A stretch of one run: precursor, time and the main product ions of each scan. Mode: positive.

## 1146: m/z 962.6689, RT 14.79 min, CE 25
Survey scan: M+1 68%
242.9579 111
309.2750 94
485.0480 113
520.4592 102
554.2366 117
569.2914 109
653.2998 118
658.0574 98
877.8599 97
962.6700 999

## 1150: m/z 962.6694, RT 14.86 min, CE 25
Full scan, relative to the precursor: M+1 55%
156.9647 96
159.0763 90
172.9177 121
257.2786 97
287.8052 99
435.0719 110
577.0615 94
824.8815 102
955.1071 109
962.6693 999

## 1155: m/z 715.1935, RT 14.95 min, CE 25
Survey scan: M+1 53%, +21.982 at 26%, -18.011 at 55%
111.8585 150
121.0281 780
212.0128 130
316.2715 109
346.1375 146
426.4403 126
527.4744 118
576.8051 111
590.7231 129
697.1821 999

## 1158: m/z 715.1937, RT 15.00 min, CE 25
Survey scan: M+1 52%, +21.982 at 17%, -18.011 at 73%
102.0275 116
121.0281 942
186.8798 150
267.9816 135
451.8790 147
524.4977 133
697.1879 999

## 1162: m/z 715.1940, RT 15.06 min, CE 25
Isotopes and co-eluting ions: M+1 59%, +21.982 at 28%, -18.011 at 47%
100.8586 123
115.8702 150
121.0278 798
131.8817 136
182.1860 118
189.0840 131
360.9472 130
479.4926 126
522.7337 123
697.1834 999

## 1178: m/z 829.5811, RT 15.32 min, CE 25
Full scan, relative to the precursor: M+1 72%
115.9837 928
230.7386 953
404.4281 868
428.1508 857
460.7773 973
645.5336 888
660.4437 979
696.8841 827
716.3034 905
743.8302 999

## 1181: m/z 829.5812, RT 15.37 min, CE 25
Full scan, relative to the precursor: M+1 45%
178.0956 836
304.0480 830
323.0934 871
378.6667 923
439.7891 951
459.9219 881
516.1299 993
523.7688 999

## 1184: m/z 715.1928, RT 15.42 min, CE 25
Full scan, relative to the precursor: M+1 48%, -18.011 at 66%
113.0693 116
120.9933 104
121.0276 670
261.9146 103
298.9042 109
353.7060 121
490.8988 112
582.5440 99
697.1792 999
713.2067 142

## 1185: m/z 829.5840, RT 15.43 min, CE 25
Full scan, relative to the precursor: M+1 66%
128.0730 999
136.0755 804
259.1756 873
277.8027 946
311.8036 843
316.1505 869
378.7948 806
411.2621 796
420.2450 820
616.6580 828

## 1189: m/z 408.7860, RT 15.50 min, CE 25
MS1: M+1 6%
153.8186 938
179.0017 840
198.7681 999
312.2548 848

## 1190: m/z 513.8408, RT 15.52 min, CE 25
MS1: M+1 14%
113.9664 861
204.1972 843
208.9290 994
209.2681 909
220.1295 878
235.9508 873
274.0279 980
458.3701 999

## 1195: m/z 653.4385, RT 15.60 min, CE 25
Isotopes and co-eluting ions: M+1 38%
118.1608 31
119.0851 999
122.0953 31
129.8486 32
133.9264 29
150.9579 33
263.2314 32
417.7648 33
565.9297 40
653.4366 221

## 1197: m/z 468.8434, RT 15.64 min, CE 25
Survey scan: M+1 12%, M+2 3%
133.1568 923
173.9387 836
187.1955 771
233.9236 849
259.9833 999
326.2947 976
364.9375 874
383.0658 915
395.2071 908
443.8183 924

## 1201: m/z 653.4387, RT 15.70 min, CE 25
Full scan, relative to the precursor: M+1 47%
119.0850 999
137.1088 39
142.1578 41
226.1166 48
256.8131 39
464.6778 42
602.8839 39
638.9388 40
645.3712 42
653.4418 185

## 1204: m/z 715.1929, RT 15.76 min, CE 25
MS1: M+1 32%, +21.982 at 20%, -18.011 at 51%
121.0278 949
134.1484 155
161.9721 142
211.9822 168
239.9533 148
312.2767 131
326.8650 127
560.2101 143
643.7748 150
697.1832 999

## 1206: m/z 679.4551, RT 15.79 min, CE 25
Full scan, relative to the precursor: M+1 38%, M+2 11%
119.0849 999
132.9384 47
133.0639 203
218.9978 49
297.2878 52
328.7241 52
361.0072 48
466.4218 47
568.4570 57
679.4539 247

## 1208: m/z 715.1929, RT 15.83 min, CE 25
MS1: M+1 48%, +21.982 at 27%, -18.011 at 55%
121.0277 820
134.0242 108
157.1735 116
276.1337 106
377.9720 127
417.2543 139
663.6652 134
677.0590 150
697.1812 999

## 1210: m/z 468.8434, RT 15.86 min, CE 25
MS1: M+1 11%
126.1196 898
153.1459 916
155.1411 970
165.1617 999
249.1270 983
406.7174 898

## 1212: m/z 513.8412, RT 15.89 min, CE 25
109.9752 892
118.0207 935
123.8707 741
217.0946 999
284.1584 944
362.3177 871
407.9076 945

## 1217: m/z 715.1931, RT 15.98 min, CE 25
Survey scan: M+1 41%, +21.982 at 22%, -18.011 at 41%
121.0277 999
173.1176 175
196.0062 223
321.7254 232
336.9267 201
439.3029 178
458.0250 200
564.3041 202
569.6595 210
697.1835 876

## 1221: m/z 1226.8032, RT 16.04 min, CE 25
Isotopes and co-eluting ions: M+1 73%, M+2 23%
113.1098 542
205.9460 515
358.8010 524
417.3156 539
417.8984 512
422.1740 579
646.4720 677
659.8766 550
1068.5535 545
1129.8837 999

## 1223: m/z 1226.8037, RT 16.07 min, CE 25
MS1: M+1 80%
259.1695 653
299.1317 601
448.3297 531
468.8839 672
667.7071 550
754.4468 613
844.3930 624
1106.6306 831
1121.8650 550
1129.8843 999

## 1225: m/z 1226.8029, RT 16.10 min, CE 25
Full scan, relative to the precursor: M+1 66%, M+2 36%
115.0805 467
174.8095 464
181.1057 469
199.8142 432
246.8237 549
602.9150 576
753.0140 495
1076.3527 452
1129.8899 999

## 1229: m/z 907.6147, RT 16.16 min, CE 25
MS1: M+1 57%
120.1339 196
194.9927 195
223.9514 210
229.1536 999
308.0519 195
309.1189 516
377.9945 190
605.6879 190
645.2905 188
899.5175 208

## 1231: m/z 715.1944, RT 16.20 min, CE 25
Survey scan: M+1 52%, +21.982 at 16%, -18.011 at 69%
110.0920 140
121.0280 865
146.1384 123
258.8901 167
286.8816 159
415.8381 154
416.4392 127
428.8943 124
449.1752 126
697.1823 999

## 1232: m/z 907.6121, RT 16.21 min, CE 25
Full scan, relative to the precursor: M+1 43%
172.0065 174
183.1557 173
229.1533 999
262.0231 167
293.7646 141
309.1188 642
805.0181 169
879.0563 155

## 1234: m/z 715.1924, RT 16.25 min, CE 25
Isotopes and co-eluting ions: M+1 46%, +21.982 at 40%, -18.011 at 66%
116.9884 145
121.0280 999
199.2185 121
597.3346 135
697.1837 894

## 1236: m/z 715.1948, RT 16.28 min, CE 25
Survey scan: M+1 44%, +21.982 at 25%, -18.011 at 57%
111.8397 167
121.0278 992
140.9286 181
320.9384 159
588.8782 183
640.4045 175
697.1890 999

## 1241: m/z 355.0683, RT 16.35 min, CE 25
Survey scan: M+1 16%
111.1012 156
133.1057 173
147.9716 127
147.9757 132
285.0093 373
345.0661 209
355.0722 999

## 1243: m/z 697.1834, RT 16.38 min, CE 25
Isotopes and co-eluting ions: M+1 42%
121.0282 999
126.0984 229
134.1768 213
146.1922 228
201.9482 217
262.2527 351
293.2826 222
492.9429 238
586.0032 289
697.1891 489

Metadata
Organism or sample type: Hevea brasiliensis
Acquired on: Thermo LTQ XL
This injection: method: positive mode, reversed phase C18; strain: RRIM 600; material: latex; chromatography: Reversed phase; CERI L-column3 C18 Metal-Free column (100 x 2mm, 2µm); sample source: Latex; species: H. brasiliensis RRIM 600
Title: Comprehensive lipidomic analysis of six Hevea species and varieties related to latex biosynthesis
